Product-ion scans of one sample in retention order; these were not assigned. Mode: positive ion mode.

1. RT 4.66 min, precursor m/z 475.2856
163.116[8], 181.068[9], 182.104[13], 188.095[11], 217.102[10], 222.282[10], 318.174[9], 324.127[9], 339.180[9], 372.948[15], 406.906[10], 447.163[9], 460.300[12], 475.284[100]

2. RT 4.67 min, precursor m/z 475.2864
145.050[7], 199.004[8], 215.131[9], 223.029[11], 237.073[8], 243.990[7], 279.153[10], 367.047[7], 371.207[8], 372.656[7], 435.266[7], 448.826[7], 473.273[9], 475.284[100]

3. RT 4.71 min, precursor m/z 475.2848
87.043[10], 211.022[11], 211.140[8], 251.072[8], 323.804[8], 333.171[8], 371.238[10], 401.241[7], 410.306[12], 411.111[10], 453.825[9], 458.351[8], 473.269[12], 475.285[100]

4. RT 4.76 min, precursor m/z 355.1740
91.057[22], 159.994[11], 177.125[13], 231.953[12], 234.151[18], 241.164[12], 268.119[19], 290.135[18], 311.821[14], 313.064[11], 337.196[11], 337.219[16], 337.254[15], 355.174[100]

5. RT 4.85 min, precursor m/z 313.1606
83.050[13], 124.078[12], 133.099[17], 135.121[8], 136.083[11], 143.104[10], 171.137[15], 175.014[13], 178.995[12], 209.120[9], 211.133[11], 237.087[9], 255.118[11], 313.163[100]

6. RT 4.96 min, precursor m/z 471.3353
89.060[4], 171.138[100], 172.142[12], 453.305[15], 454.307[4]

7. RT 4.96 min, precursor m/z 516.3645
133.085[4], 171.138[100], 172.141[11], 497.332[20], 514.358[28]

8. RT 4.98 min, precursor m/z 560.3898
89.060[6], 133.086[5], 171.138[100], 172.141[11], 541.358[19], 542.360[5], 558.385[40]

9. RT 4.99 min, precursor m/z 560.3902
89.059[5], 133.085[5], 171.138[100], 172.141[9], 541.357[21], 542.361[5], 558.385[40]

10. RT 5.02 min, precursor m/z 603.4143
89.060[5], 133.085[9], 171.137[100], 172.140[11], 177.112[6], 303.216[5], 585.384[50], 586.389[15], 603.414[50]

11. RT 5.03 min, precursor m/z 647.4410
89.059[6], 133.085[6], 171.138[100], 172.142[11], 177.111[4], 629.411[14], 630.413[4], 647.439[15]

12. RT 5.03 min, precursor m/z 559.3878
89.060[6], 133.085[8], 171.138[100], 172.140[11], 541.355[16], 542.362[7], 559.388[11]

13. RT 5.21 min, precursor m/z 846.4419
119.085[75], 120.089[8], 135.079[30], 281.136[15], 415.210[100], 416.216[27], 417.223[4], 432.239[31], 433.242[14], 437.192[35]

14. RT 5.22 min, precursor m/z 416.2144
119.085[100], 120.088[14], 135.079[14]

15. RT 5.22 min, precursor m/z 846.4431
119.085[58], 120.088[7], 135.080[22], 147.063[4], 281.141[13], 415.211[100], 416.216[23], 432.237[17], 433.235[7], 437.194[22]

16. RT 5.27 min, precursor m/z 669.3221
95.049[5], 133.085[5], 182.117[5], 335.155[11], 343.129[6], 344.134[5], 352.225[5], 357.149[100], 358.148[12], 359.148[8], 447.195[6], 571.348[5], 649.442[5], 667.374[9]

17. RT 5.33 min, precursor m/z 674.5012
117.092[43], 143.122[21], 189.090[20], 189.160[21], 199.127[29], 233.171[22], 267.178[21], 357.149[57], 388.118[22], 496.285[25], 532.305[23], 573.266[20], 671.322[23], 674.509[100]

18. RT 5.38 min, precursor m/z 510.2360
133.099[25], 145.106[17], 229.162[16], 298.168[15], 329.174[18], 342.671[15], 387.149[16], 389.198[40], 393.199[13], 449.171[13], 449.212[65], 507.238[19], 508.292[20], 510.233[100]

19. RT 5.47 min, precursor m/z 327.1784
91.053[15], 98.984[8], 105.071[6], 121.099[7], 151.021[8], 171.010[11], 189.162[9], 203.142[9], 207.172[12], 209.153[7], 213.245[6], 264.161[7], 297.153[11], 327.178[100]

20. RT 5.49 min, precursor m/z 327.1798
91.053[23], 121.068[11], 133.078[11], 145.100[9], 149.128[12], 163.146[12], 171.012[10], 177.091[10], 186.030[12], 190.123[9], 204.092[11], 210.946[12], 269.181[10], 327.178[100]

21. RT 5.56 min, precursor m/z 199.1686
95.087[6], 124.965[5], 128.952[11], 144.970[12], 173.193[12], 181.160[11], 182.066[9], 199.171[100]

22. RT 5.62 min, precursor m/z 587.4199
89.059[6], 133.085[6], 199.169[100], 200.173[12], 569.388[15], 570.393[5], 587.420[13]

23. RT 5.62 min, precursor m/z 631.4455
89.059[4], 133.085[7], 199.168[100], 200.172[15], 613.417[13], 614.421[5], 631.445[17]

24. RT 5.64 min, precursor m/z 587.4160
133.085[5], 199.169[100], 200.173[14], 569.390[16], 570.390[4], 587.417[11]

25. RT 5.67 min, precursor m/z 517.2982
104.107[2], 121.103[2], 199.168[3], 200.173[2], 247.207[2], 277.213[2], 319.136[2], 321.101[2], 363.164[2], 449.163[1], 459.288[5], 465.822[1], 473.179[2], 517.297[100]

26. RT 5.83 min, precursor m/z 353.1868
81.068[14], 95.084[16], 109.098[55], 144.095[14], 151.149[100], 161.135[16], 163.150[12], 184.172[12], 195.123[13], 211.152[13], 243.730[11], 293.173[57], 351.212[36], 351.287[13]

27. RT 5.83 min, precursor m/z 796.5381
144.076[5], 157.066[5], 353.197[5], 361.097[5], 437.252[5], 454.297[5], 603.902[5], 604.826[6], 737.340[7], 754.063[5], 793.486[7], 794.459[10], 794.517[6], 796.547[100]

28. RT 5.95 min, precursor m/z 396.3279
89.053[9], 133.086[15], 141.168[5], 144.078[6], 177.109[8], 196.116[5], 229.211[8], 239.148[41], 239.755[5], 240.144[5], 299.189[6], 354.233[5], 379.304[100], 380.315[11]

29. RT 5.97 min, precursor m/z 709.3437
89.058[7], 124.079[8], 327.228[6], 410.236[6], 411.248[6], 439.230[6], 589.309[8], 649.306[6], 650.313[8], 705.424[8], 706.442[11], 707.364[11], 707.448[8], 709.345[100]

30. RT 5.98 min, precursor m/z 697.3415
187.149[8], 199.146[15], 515.307[24], 575.324[17], 577.297[11], 635.341[14], 636.345[16], 637.315[16], 638.319[15], 693.429[13], 694.448[17], 695.362[100], 695.428[8], 697.347[92]

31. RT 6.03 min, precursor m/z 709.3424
133.084[5], 133.868[4], 293.249[5], 327.242[6], 529.274[13], 589.303[6], 591.338[4], 649.319[20], 650.324[5], 650.894[5], 653.373[4], 705.443[7], 707.420[49], 709.346[100]

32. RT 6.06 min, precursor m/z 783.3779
133.097[9], 339.272[9], 363.215[10], 385.177[9], 601.341[14], 603.341[10], 663.335[13], 721.371[21], 722.370[12], 723.362[20], 759.361[10], 779.383[14], 781.401[95], 783.379[100]

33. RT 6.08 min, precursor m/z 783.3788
421.262[12], 541.321[11], 544.297[11], 603.308[20], 661.365[11], 721.393[13], 722.376[18], 723.360[33], 724.354[13], 779.405[15], 780.358[13], 781.400[100], 781.506[12], 783.379[95]

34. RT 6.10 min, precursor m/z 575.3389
85.103[6], 89.058[5], 121.064[7], 133.084[22], 168.103[5], 177.111[15], 221.136[11], 224.118[5], 495.239[4], 572.397[6], 573.336[6], 573.372[5], 573.588[4], 575.341[100]

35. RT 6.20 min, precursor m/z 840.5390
89.058[2], 133.084[2], 227.202[4], 228.203[2], 639.361[2], 836.584[2], 837.501[10], 837.585[1], 838.002[9], 838.512[4], 839.009[3], 840.539[100]

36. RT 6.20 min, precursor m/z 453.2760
89.059[12], 133.086[16], 177.110[8], 183.176[5], 227.200[76], 228.204[12], 453.276[100]

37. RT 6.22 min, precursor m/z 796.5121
133.085[2], 227.200[3], 228.204[2], 595.330[3], 792.560[2], 793.477[5], 793.556[1], 793.977[3], 794.476[3], 796.512[100]

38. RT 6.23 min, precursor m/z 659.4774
89.059[6], 133.086[7], 227.200[100], 228.204[14], 641.447[11], 659.478[18]

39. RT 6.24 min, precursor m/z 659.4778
89.060[6], 133.086[6], 227.200[100], 228.203[15], 641.448[10], 659.478[17]

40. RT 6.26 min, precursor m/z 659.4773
89.059[5], 133.085[5], 227.200[100], 228.203[16], 641.447[11], 659.478[18]

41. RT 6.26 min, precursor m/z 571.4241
133.085[5], 227.200[100], 228.204[15], 553.394[17], 554.398[5], 571.424[10]

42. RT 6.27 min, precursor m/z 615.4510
89.060[5], 133.085[6], 227.200[100], 228.203[15], 597.421[20], 598.424[6], 615.450[22]

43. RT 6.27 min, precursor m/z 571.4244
227.200[100], 228.203[16], 553.394[17], 554.396[5], 571.423[10]

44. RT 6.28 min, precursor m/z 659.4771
89.059[5], 133.085[7], 227.200[100], 228.203[15], 641.448[10], 659.477[16]

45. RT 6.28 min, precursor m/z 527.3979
227.200[100], 228.204[16], 509.368[16], 510.372[4], 527.398[5]

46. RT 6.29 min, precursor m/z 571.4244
89.059[4], 133.086[4], 227.200[100], 228.204[15], 553.395[14], 554.399[4], 571.425[8]

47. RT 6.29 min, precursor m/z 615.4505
89.059[4], 133.085[4], 227.200[100], 228.204[16], 597.420[13], 598.425[4], 615.453[14]

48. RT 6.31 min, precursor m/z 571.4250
227.200[100], 228.204[15], 553.395[19], 554.399[5], 571.425[10]

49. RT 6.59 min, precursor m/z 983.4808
115.079[4], 173.133[4], 421.311[4], 563.341[4], 683.377[5], 684.380[5], 743.399[5], 863.460[5], 923.463[11], 979.452[4], 980.473[5], 981.507[42], 981.633[6], 983.490[100]

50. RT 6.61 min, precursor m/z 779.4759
89.061[2], 227.200[8], 228.204[5], 228.230[2], 229.202[3], 543.322[3], 723.389[5], 775.486[5], 775.522[7], 776.460[3], 776.524[3], 777.485[6], 777.801[2], 779.478[100]

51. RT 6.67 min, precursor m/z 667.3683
133.084[6], 227.201[66], 228.197[7], 325.271[6], 427.279[9], 487.300[8], 545.345[6], 547.326[16], 605.365[9], 607.343[22], 608.346[16], 664.379[7], 665.385[25], 667.366[100]

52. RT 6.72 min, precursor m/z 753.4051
325.271[6], 393.278[6], 453.297[9], 513.324[9], 571.358[5], 633.359[13], 691.393[7], 693.386[25], 694.393[7], 749.464[21], 750.475[29], 751.416[18], 751.494[20], 753.405[100]

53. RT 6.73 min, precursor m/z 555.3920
227.200[100], 228.205[12], 231.213[4], 255.232[7], 553.308[11], 555.393[7]

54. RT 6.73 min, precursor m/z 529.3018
177.114[7], 255.233[44], 256.234[7], 275.104[8], 303.104[7], 327.203[6], 381.211[7], 457.273[8], 509.408[11], 526.234[6], 526.351[6], 526.432[13], 527.438[10], 529.299[100]

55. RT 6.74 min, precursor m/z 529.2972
89.059[5], 133.086[8], 155.100[4], 177.113[7], 231.216[5], 255.231[52], 256.236[10], 303.107[6], 327.193[4], 457.274[11], 509.404[9], 522.339[5], 526.329[5], 529.300[100]

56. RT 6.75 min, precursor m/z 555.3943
133.086[4], 227.200[100], 228.203[20], 255.230[7], 509.374[5], 553.306[9], 555.390[13]

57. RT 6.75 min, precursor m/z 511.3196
89.058[12], 133.087[11], 177.111[5], 227.201[100], 228.201[12], 229.209[4], 255.230[48], 256.237[8], 465.342[9], 509.412[5], 511.320[57]

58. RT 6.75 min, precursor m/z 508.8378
89.060[5], 133.085[8], 227.201[100], 228.204[13], 255.231[37], 256.237[14], 447.264[6], 500.315[4], 507.289[21]

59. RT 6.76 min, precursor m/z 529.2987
89.059[7], 119.084[8], 133.085[10], 255.233[38], 256.232[7], 298.675[5], 399.269[4], 457.277[15], 509.403[9], 522.331[6], 525.850[4], 526.331[11], 526.425[7], 529.298[100]

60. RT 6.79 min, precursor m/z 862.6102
89.059[5], 133.084[10], 177.110[4], 255.231[100], 256.234[18], 845.587[6], 862.610[50]

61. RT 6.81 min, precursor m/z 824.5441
255.232[4], 256.232[2], 595.333[2], 820.597[2], 824.543[100]

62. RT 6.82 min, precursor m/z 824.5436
255.231[3], 256.234[2], 595.327[2], 820.587[2], 821.590[1], 824.543[100]

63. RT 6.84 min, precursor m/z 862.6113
89.059[5], 133.086[8], 255.231[100], 256.233[17], 862.612[52]

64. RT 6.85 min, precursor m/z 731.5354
89.060[6], 133.085[6], 255.232[100], 256.236[17], 713.505[13], 714.509[6], 731.535[37]

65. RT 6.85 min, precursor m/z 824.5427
255.233[3], 256.236[3], 595.332[2], 820.592[2], 821.600[2], 824.543[100]

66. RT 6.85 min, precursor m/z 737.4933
735.487[100], 737.494[10]

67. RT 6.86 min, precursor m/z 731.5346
89.060[7], 133.086[7], 255.232[100], 256.236[19], 713.504[13], 714.509[4], 731.535[36]

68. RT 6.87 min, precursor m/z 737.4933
735.488[100], 737.494[11]

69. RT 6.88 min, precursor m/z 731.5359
89.060[6], 133.086[6], 255.232[100], 256.234[17], 713.506[8], 731.536[20]

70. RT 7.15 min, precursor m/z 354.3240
75.026[12], 95.016[14], 107.073[15], 135.121[10], 143.090[10], 167.178[11], 245.154[10], 293.173[10], 313.292[29], 331.305[100], 332.304[13], 338.349[28], 352.263[11], 354.321[35]

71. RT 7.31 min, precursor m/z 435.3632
85.100[10], 87.043[12], 97.097[10], 98.984[100], 116.993[19], 141.060[9], 177.117[13], 249.111[8], 283.259[15], 317.300[12], 374.317[8], 377.269[32], 378.262[13], 397.325[11]

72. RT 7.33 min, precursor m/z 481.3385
80.055[7], 89.059[23], 133.084[23], 134.084[6], 135.114[6], 155.182[6], 177.111[8], 179.114[6], 261.203[6], 283.262[100], 284.264[28], 361.304[6], 397.243[8], 479.332[43]

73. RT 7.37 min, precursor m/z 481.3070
83.085[3], 89.059[10], 133.086[10], 177.108[6], 221.138[2], 283.263[51], 284.267[9], 479.331[2], 481.308[100]

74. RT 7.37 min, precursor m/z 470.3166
76.081[5], 89.060[7], 123.119[4], 131.068[4], 166.090[8], 221.243[5], 239.155[5], 283.184[6], 283.226[6], 283.262[100], 284.102[4], 284.265[31], 377.216[4], 470.312[11]

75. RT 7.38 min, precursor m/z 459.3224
89.058[19], 95.084[6], 133.085[15], 155.097[11], 177.112[18], 221.138[5], 239.232[4], 283.263[100], 284.275[9], 307.263[4], 457.344[22]

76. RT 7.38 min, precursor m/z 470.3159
89.061[4], 109.099[6], 133.085[12], 139.113[4], 155.182[5], 170.123[4], 177.109[5], 188.101[7], 254.138[4], 283.263[100], 284.268[22], 344.270[5], 455.302[5], 467.298[6]

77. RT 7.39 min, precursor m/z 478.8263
89.061[29], 133.085[24], 219.128[4], 221.134[8], 239.235[8], 255.231[8], 283.262[100], 284.267[30], 285.268[6], 477.324[5]

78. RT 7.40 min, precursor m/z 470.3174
85.100[11], 89.061[10], 123.119[7], 153.004[6], 166.092[7], 177.109[8], 198.999[9], 239.238[13], 265.171[6], 283.168[8], 283.262[100], 284.272[21], 329.741[7], 470.322[12]

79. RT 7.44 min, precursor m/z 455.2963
87.049[8], 121.064[4], 139.048[5], 161.061[6], 171.118[6], 175.150[9], 199.170[9], 205.940[4], 255.235[5], 283.262[15], 396.707[5], 439.754[4], 452.375[5], 455.300[100]

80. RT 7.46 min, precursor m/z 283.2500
83.086[64], 95.085[57], 97.098[38], 135.117[100], 157.119[64], 183.167[76], 227.050[48], 240.277[57], 247.245[98]

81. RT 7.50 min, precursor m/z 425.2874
157.064[2], 177.112[2], 199.173[3], 206.108[2], 218.199[2], 231.209[3], 299.052[2], 307.264[4], 335.225[2], 376.169[3], 381.252[2], 425.290[100]

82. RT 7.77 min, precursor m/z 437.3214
98.984[29], 100.988[2], 116.994[2], 120.086[2], 121.079[2], 132.952[2], 166.091[2], 268.176[2], 283.096[2], 339.288[2], 355.204[2], 396.199[2], 435.310[3], 437.322[100]

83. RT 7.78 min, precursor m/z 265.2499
81.067[7], 83.088[6], 95.082[12], 96.092[5], 97.100[9], 98.100[5], 109.089[6], 111.116[9], 113.134[5], 135.120[7], 163.147[6], 196.062[6], 237.100[7], 265.252[100]

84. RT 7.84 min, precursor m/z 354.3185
75.027[18], 77.005[13], 81.066[9], 99.061[13], 125.131[13], 131.088[29], 135.084[10], 295.299[10], 313.300[10], 331.303[100], 332.304[11], 333.309[12], 349.309[21], 354.319[41]

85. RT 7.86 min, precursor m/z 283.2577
93.069[40], 97.101[100], 107.084[41], 112.117[48], 150.134[56], 153.127[33], 163.149[41], 171.137[71], 195.176[35], 205.195[25], 223.209[35], 247.239[38], 248.247[91], 265.249[37]

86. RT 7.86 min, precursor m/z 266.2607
79.060[40], 81.074[55], 82.072[83], 83.084[52], 93.067[62], 95.086[55], 97.068[43], 109.097[38], 123.116[47], 165.124[52], 167.136[52], 169.159[43], 247.247[79], 266.261[100]

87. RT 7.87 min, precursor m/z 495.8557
85.101[14], 89.057[13], 117.094[14], 126.017[10], 133.084[33], 171.136[57], 190.120[11], 227.207[16], 228.201[18], 311.295[100], 312.295[37], 379.226[9], 493.562[11], 494.314[46]

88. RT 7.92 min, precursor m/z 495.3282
87.042[4], 89.060[18], 102.067[7], 133.086[32], 155.097[5], 177.117[11], 221.139[7], 311.294[100], 312.298[27], 313.302[6], 495.322[85]

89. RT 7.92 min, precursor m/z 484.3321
89.059[30], 99.122[11], 133.082[13], 177.114[15], 188.108[10], 227.199[17], 255.150[10], 267.270[10], 274.220[11], 311.294[100], 312.293[23], 481.343[13], 482.274[12], 482.354[11]

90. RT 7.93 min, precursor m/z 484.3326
87.042[8], 89.057[7], 95.085[7], 133.087[4], 144.078[6], 267.268[9], 311.294[100], 312.298[36]

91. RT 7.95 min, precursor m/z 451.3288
87.038[5], 89.060[17], 133.084[24], 171.139[13], 175.114[6], 197.161[6], 199.166[8], 221.139[7], 223.151[6], 267.265[13], 311.293[100], 312.297[16], 318.322[5], 413.280[5]

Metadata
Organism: Homo sapiens
Instrument: maXis impact HD
Extract: 90% ethanol-water
Method: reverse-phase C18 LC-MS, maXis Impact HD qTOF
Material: stool (fecal swab)
Title: American Gut Phase 1 - Metabolomics
Tags: human, stool, fecal, metabolome
